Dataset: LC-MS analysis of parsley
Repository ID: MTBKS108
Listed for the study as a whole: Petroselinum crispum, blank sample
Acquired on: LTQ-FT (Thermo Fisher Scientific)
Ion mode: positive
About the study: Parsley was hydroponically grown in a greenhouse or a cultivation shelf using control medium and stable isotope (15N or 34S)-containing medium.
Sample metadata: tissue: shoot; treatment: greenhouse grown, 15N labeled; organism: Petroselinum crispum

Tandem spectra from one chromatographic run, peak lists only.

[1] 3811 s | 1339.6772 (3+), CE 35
<peaks>
[1371.0973,441]
[1371.8102,674]
[1384.7601,168]
[1421.7585,338]
[1477.9315,708]
[1478.8903,854]
[1620.6807,391]
[1621.2922,711]
[1621.9546,1000]
[1634.7006,178]
</peaks>

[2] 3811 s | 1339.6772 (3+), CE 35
<peaks>
[1370.7015,387]
[1371.4192,506]
[1383.7288,295]
[1421.4178,303]
[1477.4686,433]
[1478.3347,944]
[1491.8480,231]
[1620.5570,625]
[1621.4279,1000]
[1634.5662,405]
</peaks>

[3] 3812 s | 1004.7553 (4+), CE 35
<peaks>
[519.2523,342]
[777.2378,290]
[868.6074,344]
[894.9156,333]
[985.9669,1000]
[987.1914,608]
[1045.2932,376]
[1081.3553,752]
[1092.2651,320]
[1142.2646,290]
</peaks>

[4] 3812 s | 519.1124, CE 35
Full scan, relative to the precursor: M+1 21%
<peaks>
[271.0434,1000]
[433.0599,215]
</peaks>

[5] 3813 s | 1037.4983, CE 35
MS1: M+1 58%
<peaks>
[839.2745,91]
[1001.2311,674]
[1018.7061,56]
[1019.3541,1000]
</peaks>

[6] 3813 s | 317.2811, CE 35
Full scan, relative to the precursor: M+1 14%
<peaks>
[263.2327,96]
[281.3488,732]
[299.2188,1000]
</peaks>

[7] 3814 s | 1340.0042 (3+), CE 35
<peaks>
[777.0193,196]
[1370.8630,481]
[1371.7235,636]
[1420.9554,229]
[1421.6310,330]
[1477.5750,205]
[1478.4471,1000]
[1491.6422,168]
[1621.0912,909]
[1621.9426,913]
</peaks>

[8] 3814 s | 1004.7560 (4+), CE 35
<peaks>
[781.5208,347]
[825.4800,319]
[986.5840,997]
[987.5834,297]
[1079.2283,799]
[1081.6105,749]
[1129.6261,505]
[1142.5284,386]
[1169.6909,1000]
[1229.7480,350]
</peaks>

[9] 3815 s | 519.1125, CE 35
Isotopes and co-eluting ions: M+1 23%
<peaks>
[271.0521,1000]
[433.1182,234]
[475.0903,42]
</peaks>

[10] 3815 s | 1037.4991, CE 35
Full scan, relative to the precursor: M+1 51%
<peaks>
[839.4249,51]
[1001.2697,548]
[1019.3596,1000]
</peaks>

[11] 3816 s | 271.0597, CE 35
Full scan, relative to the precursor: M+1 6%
<peaks>
[120.9458,74]
[145.0338,162]
[153.0168,1000]
[162.9340,74]
[203.0617,588]
[211.1921,98]
[225.0044,228]
[229.1361,191]
[243.1355,139]
[253.0934,945]
</peaks>

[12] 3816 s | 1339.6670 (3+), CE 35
<peaks>
[777.0800,167]
[1045.1943,169]
[1371.4521,655]
[1372.2554,327]
[1421.5029,244]
[1422.1722,237]
[1478.4287,586]
[1479.2388,598]
[1621.5062,1000]
[1622.4236,672]
</peaks>

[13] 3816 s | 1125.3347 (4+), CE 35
<peaks>
[657.0500,213]
[713.2287,141]
[714.1891,449]
[1023.9032,292]
[1062.4720,110]
[1379.8521,120]
[1535.0256,1000]
[1535.9746,941]
[1536.9629,81]
[1592.6223,123]
</peaks>

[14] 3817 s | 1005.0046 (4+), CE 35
<peaks>
[857.5605,805]
[917.2338,1000]
[917.8385,599]
[947.5446,847]
[1091.2628,644]
[1093.2041,851]
[1141.9167,774]
[1142.5281,745]
[1227.4982,832]
[1228.2273,500]
</peaks>

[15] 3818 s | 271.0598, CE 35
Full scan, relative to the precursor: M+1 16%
<peaks>
[119.0058,101]
[145.0335,118]
[152.9155,1000]
[203.0592,615]
[211.1589,84]
[225.1946,193]
[228.9474,264]
[243.0474,183]
[253.2433,769]
[254.1075,90]
</peaks>

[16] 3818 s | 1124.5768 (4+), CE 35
<peaks>
[599.9277,56]
[657.3975,92]
[714.0472,224]
[714.8525,55]
[870.5332,55]
[1023.7963,89]
[1024.4890,53]
[1379.5178,59]
[1534.2428,45]
[1535.4365,1000]
</peaks>

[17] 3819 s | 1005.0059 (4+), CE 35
<peaks>
[781.6130,906]
[843.3267,540]
[867.9503,751]
[917.4845,1000]
[985.9861,549]
[1091.1331,815]
[1091.9827,761]
[1129.8793,737]
[1141.5203,692]
[1227.5190,825]
</peaks>

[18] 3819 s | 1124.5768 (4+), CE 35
<peaks>
[656.9805,130]
[713.7699,200]
[714.4565,232]
[1024.2703,336]
[1378.9587,111]
[1379.8390,151]
[1427.6010,82]
[1535.0912,416]
[1535.9249,1000]
[1536.7883,92]
</peaks>

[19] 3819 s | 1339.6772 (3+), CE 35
<peaks>
[777.1056,116]
[1215.1963,120]
[1371.4116,704]
[1372.4238,398]
[1421.0045,143]
[1421.7893,234]
[1478.1732,322]
[1478.9420,771]
[1621.0991,349]
[1622.0052,1000]
</peaks>

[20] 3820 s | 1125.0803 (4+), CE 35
<peaks>
[656.6957,72]
[657.3790,95]
[713.6669,211]
[714.5089,54]
[746.2314,52]
[1023.9150,161]
[1378.7797,45]
[1426.6071,65]
[1534.6764,468]
[1535.5402,1000]
</peaks>

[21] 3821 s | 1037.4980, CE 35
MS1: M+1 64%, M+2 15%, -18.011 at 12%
<peaks>
[840.1948,65]
[1002.3705,632]
[1020.1617,1000]
[1020.7839,53]
</peaks>

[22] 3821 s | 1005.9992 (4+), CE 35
<peaks>
[695.2408,413]
[843.4292,254]
[915.0061,318]
[917.6880,271]
[986.1099,1000]
[987.2098,953]
[1079.6333,501]
[1081.4519,843]
[1169.1941,293]
[1215.1688,305]
</peaks>

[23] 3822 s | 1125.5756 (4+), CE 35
<peaks>
[656.9767,157]
[704.7748,61]
[713.1959,57]
[714.1180,273]
[715.0228,64]
[1024.1416,179]
[1379.8156,70]
[1427.7269,69]
[1535.0430,334]
[1535.9972,1000]
</peaks>

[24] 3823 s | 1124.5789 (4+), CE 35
<peaks>
[657.2676,114]
[704.9777,103]
[713.1550,127]
[714.0204,388]
[1023.3757,112]
[1024.1335,125]
[1379.0480,89]
[1534.3511,434]
[1535.1886,1000]
[1536.0311,536]
</peaks>

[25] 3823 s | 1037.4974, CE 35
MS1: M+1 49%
<peaks>
[822.4928,53]
[840.1759,100]
[935.1383,73]
[964.4911,47]
[1002.3718,646]
[1008.8947,88]
[1020.3528,1000]
</peaks>

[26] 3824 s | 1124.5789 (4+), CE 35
<peaks>
[713.9434,288]
[869.9503,102]
[1023.8062,116]
[1061.6329,96]
[1378.0812,81]
[1379.1995,83]
[1428.7032,83]
[1534.8575,1000]
[1535.9674,182]
[1591.9520,159]
</peaks>

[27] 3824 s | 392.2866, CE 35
<peaks>
[148.9072,1000]
[149.9477,270]
[166.8819,180]
[168.0699,93]
[260.2833,63]
[278.9200,208]
[279.9684,136]
[355.4022,75]
[374.3073,397]
[375.3087,177]
</peaks>

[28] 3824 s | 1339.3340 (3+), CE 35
<peaks>
[1370.4153,542]
[1371.0927,531]
[1383.9705,417]
[1421.3202,415]
[1477.5176,672]
[1478.2184,775]
[1491.0048,691]
[1620.5951,1000]
[1621.4257,593]
[1634.5154,531]
</peaks>

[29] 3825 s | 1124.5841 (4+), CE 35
<peaks>
[656.9680,318]
[713.6691,309]
[714.4006,136]
[1023.5327,300]
[1379.5013,205]
[1503.2325,113]
[1534.3870,1000]
[1535.3151,932]
[1536.1510,208]
[1591.7167,177]
</peaks>

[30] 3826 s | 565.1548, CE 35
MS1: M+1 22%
<peaks>
[271.0208,1000]
[403.1276,43]
[433.0325,514]
[547.2740,45]
</peaks>
